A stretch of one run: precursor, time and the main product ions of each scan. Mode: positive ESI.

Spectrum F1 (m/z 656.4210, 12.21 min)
vs (70-100%): 619.889	399.219
s (30-70%): 262.233	648.438	572.309	362.764	440.217	257.247	483.376	326.009

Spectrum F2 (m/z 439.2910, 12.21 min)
vs (70-100%): 398.252	439.296	398.211	399.269
s (30-70%): 399.321	353.317	399.284	357.157	163.153	265.206

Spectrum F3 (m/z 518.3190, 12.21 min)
vs (70-100%): 352.908	217.077	164.148	71.084
s (30-70%): 266.281	415.328	181.086	276.151	445.350	133.083

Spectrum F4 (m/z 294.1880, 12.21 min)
vs (70-100%): 237.155	279.200	265.191	168.062
s (30-70%): 267.209	210.126	77.048	105.072	209.127	94.045

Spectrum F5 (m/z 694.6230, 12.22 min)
vs (70-100%): 309.280
m (10-30%): 311.296	398.342	579.439	312.290	357.675	310.282	386.382
w (0-10%): 563.798	270.129

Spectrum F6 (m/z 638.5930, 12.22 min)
vs (70-100%): 638.596	311.294
s (30-70%): 283.270	203.107	621.888
m (10-30%): 283.260	301.080	384.023	397.208	575.367

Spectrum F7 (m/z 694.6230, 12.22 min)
vs (70-100%): 311.296
s (30-70%): 309.280
m (10-30%): 498.474	157.119	427.252
w (0-10%): 310.288	688.428	545.824	350.410	518.833

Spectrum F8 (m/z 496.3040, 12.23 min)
vs (70-100%): 117.097
s (30-70%): 371.170	197.200	121.111	279.119	195.067
m (10-30%): 260.080	381.275	437.206	167.948

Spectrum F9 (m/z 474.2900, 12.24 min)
vs (70-100%): 433.254
s (30-70%): 83.088	223.172	260.115	362.190	219.005	415.280	405.154	89.067	446.251

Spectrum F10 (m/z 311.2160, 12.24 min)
vs (70-100%): 255.110	99.054
s (30-70%): 185.042	121.098	99.042	241.092	281.338	99.049	100.118	179.065

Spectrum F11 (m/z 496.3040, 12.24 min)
vs (70-100%): 283.180	258.185
s (30-70%): 195.124	456.312	232.895	243.134	281.845	298.277	366.187	159.077

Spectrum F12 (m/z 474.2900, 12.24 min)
vs (70-100%): 309.361
s (30-70%): 432.291	273.121	362.186	434.253	116.059	404.270	309.318	198.129	439.382

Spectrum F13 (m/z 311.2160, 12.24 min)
vs (70-100%): 173.117	297.249	276.172	296.140
s (30-70%): 222.063	185.118	191.113	105.072	137.022	227.172

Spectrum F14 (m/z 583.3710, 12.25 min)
vs (70-100%): 496.339
s (30-70%): 548.613	465.103	329.188	578.425	465.118	73.031	243.243	154.123	251.117

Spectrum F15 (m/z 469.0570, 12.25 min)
vs (70-100%): 365.324
s (30-70%): 239.152	212.237	337.102	261.147	193.082	429.224	259.092	317.139	110.998

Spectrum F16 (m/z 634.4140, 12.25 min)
vs (70-100%): 121.098	545.408	608.428	493.026
s (30-70%): 567.309	462.472	393.234	418.851	207.057	96.086

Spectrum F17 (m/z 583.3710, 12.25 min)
vs (70-100%): 384.177	371.237	542.239
s (30-70%): 483.986	548.621	265.203	565.333	156.077	425.148	543.403

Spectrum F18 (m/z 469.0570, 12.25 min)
vs (70-100%): 93.073	225.158	429.211
s (30-70%): 401.026	343.197	429.279	85.105	323.233	270.117	395.297

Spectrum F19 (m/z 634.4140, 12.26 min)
vs (70-100%): 577.451	304.977
s (30-70%): 616.418	400.268	474.347	552.976	582.300	464.235	339.129	623.148

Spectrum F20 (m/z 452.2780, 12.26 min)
vs (70-100%): 133.086	411.287	411.271
s (30-70%): 271.254	367.266
m (10-30%): 411.224	452.271	353.170	392.366	411.169

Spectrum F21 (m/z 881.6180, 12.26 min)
vs (70-100%): 881.618
w (0-10%): 232.130	683.357	814.998	603.586	653.389	802.039	869.123	217.081	636.912

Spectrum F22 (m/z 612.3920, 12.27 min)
vs (70-100%): 295.073	133.086	571.514	222.096
s (30-70%): 557.279	397.208	483.008	221.157	389.294	159.132

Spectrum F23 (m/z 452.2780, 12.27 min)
vs (70-100%): 411.269
m (10-30%): 133.089	204.142	155.116	401.331	245.975	312.238	311.199	351.146	371.168

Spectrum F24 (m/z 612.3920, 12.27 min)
vs (70-100%): 497.388	396.907
s (30-70%): 334.221	564.110	561.835	471.242	352.827	83.083	203.166	368.054

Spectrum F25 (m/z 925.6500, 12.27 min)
vs (70-100%): 925.643
w (0-10%): 911.229	761.954	761.349	812.243	703.478	873.181	496.336	781.980	881.288

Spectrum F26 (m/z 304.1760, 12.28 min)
vs (70-100%): 275.164
s (30-70%): 248.145	274.159	208.111	289.186	221.116
m (10-30%): 189.178	249.130	234.104	247.136

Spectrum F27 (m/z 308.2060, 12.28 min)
vs (70-100%): 308.204
s (30-70%): 171.119	224.148	135.126	265.187	222.125	123.116	293.098	197.115	250.168

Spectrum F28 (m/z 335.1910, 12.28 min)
vs (70-100%): 305.228	236.139
s (30-70%): 135.115	294.249	207.218	171.113	306.194	161.020	188.151	278.156

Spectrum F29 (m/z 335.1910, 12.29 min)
vs (70-100%): 103.059
s (30-70%): 262.254	131.048	170.107	251.116	133.088
m (10-30%): 156.033	98.098	272.235	308.242

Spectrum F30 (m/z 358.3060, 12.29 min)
vs (70-100%): 358.305
w (0-10%): 262.128	340.283	183.171	135.113	162.134	175.059	217.106	341.233	156.018

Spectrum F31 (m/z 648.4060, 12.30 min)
vs (70-100%): 606.379	612.407	589.194
s (30-70%): 279.094	520.255	639.251
m (10-30%): 121.101	612.926	280.268	228.099

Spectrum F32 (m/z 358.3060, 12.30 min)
vs (70-100%): 358.308
m (10-30%): 147.038	317.209
w (0-10%): 276.180	324.177	140.073	270.227	123.116	211.976	178.128

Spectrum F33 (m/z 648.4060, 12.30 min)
vs (70-100%): 469.478	616.395	238.181	612.422	371.243
s (30-70%): 428.192	551.316	645.004	203.168	120.092

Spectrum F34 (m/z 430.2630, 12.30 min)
vs (70-100%): 389.288
m (10-30%): 323.088	274.708	390.277	185.013	302.026	412.330	135.113	146.999	309.076

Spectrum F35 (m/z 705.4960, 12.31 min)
vs (70-100%): 464.157
s (30-70%): 691.421	267.115	594.819	665.347	136.078	599.934	173.117	664.366	520.219

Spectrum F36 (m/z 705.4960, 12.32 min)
vs (70-100%): 307.136	664.615	217.191	231.163	267.141	593.415
s (30-70%): 601.222	703.288	157.128	291.210

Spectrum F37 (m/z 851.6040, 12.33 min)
vs (70-100%): 851.606
w (0-10%): 416.159	524.473	218.924	490.155	281.835	493.198	575.138	648.045	839.241

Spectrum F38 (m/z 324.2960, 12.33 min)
vs (70-100%): 83.086	109.101
s (30-70%): 284.308	114.093	107.087	156.096	139.108	180.147	135.111	128.104

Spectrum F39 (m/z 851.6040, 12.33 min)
vs (70-100%): 851.605
w (0-10%): 642.820	612.203	488.394	453.309	497.113	823.540	221.116	455.276	698.814

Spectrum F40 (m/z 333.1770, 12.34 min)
vs (70-100%): 165.171	179.095	207.118
s (30-70%): 276.169	189.031	273.257	93.034	291.073	190.155	178.071

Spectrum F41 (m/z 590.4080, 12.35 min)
vs (70-100%): 590.417
m (10-30%): 175.129	402.325	504.659	425.090	233.182	372.407	491.391	108.052	108.085

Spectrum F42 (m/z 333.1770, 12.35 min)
vs (70-100%): 166.036	258.755	251.166	292.272	271.144	199.116
s (30-70%): 293.115	69.066	193.105	209.123

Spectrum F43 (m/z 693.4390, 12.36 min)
vs (70-100%): 693.435
m (10-30%): 101.098
w (0-10%): 657.658	686.515	461.340	338.030	355.276	308.291	533.413	552.496

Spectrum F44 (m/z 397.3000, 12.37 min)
vs (70-100%): 191.185	397.294
s (30-70%): 299.684	251.092	118.976	299.159	342.013	126.972	158.972	323.154

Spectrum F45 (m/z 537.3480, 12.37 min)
vs (70-100%): 477.277	337.217
s (30-70%): 496.284	121.105	221.769	285.212	413.330
m (10-30%): 452.165	341.345	245.146

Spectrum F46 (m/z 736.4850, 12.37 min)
vs (70-100%): 736.496
w (0-10%): 138.084	557.388	405.216	525.330	707.457	333.166	626.136	435.889	696.887

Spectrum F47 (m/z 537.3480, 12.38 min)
vs (70-100%): 496.297	223.066
s (30-70%): 284.265	338.222	529.004	318.742	533.401	471.254	189.163	193.093

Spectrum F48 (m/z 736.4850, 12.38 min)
vs (70-100%): 736.476
w (0-10%): 694.396	595.892	211.130	233.166	722.396	461.668	249.186	362.024	482.824

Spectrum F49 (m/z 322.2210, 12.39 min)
vs (70-100%): 322.217	210.130	281.052
s (30-70%): 306.242	239.168	280.210	267.178	264.088	200.958	93.028

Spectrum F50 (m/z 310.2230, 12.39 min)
vs (70-100%): 266.102	227.183	255.117
s (30-70%): 222.115	209.132	268.152	107.087	294.145	91.064	146.069

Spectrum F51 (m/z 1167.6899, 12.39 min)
vs (70-100%): 515.680	696.450	1051.109
s (30-70%): 499.317	1161.318	1140.703	718.860	822.024	284.313	1091.091

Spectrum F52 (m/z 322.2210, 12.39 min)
vs (70-100%): 307.183	305.193	236.153	210.136	207.107	281.052	121.069
s (30-70%): 222.125	139.009	248.129

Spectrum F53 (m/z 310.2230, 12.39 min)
vs (70-100%): 184.118
s (30-70%): 236.147	205.166	227.176	241.091	267.076	105.072	240.089	172.109	239.173

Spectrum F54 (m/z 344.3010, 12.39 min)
vs (70-100%): 344.298
s (30-70%): 217.191	121.099	202.164	221.092	188.109	81.073
m (10-30%): 116.059	219.128	330.198

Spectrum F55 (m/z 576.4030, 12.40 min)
vs (70-100%): 293.186
s (30-70%): 264.159	541.326	250.143	427.040	257.033	420.299	474.219	302.206	495.114

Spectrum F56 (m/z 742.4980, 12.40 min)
vs (70-100%): 742.506
w (0-10%): 427.228	576.295	453.246	483.368	463.311	468.384	701.410	562.077	515.097

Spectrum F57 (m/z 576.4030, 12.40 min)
vs (70-100%): 161.136
s (30-70%): 137.139	215.064	395.210	494.928	508.171	313.330	264.162	300.209	307.116

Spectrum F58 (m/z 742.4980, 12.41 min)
vs (70-100%): 311.306
m (10-30%): 715.440	369.218	407.219	731.432	468.309	488.848	537.429	324.690	140.065

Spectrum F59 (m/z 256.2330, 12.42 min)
vs (70-100%): 88.078
s (30-70%): 102.095	144.140
m (10-30%): 74.060	157.159	116.103	83.055	100.109	139.114	200.166

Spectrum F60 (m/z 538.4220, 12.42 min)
vs (70-100%): 447.253
s (30-70%): 369.295	118.075	239.113	521.402	367.182	382.947	141.146	193.156	524.179

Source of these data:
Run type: blank
Dataset: CoverCrop RootExudates LCMS/MS DDA
MassIVE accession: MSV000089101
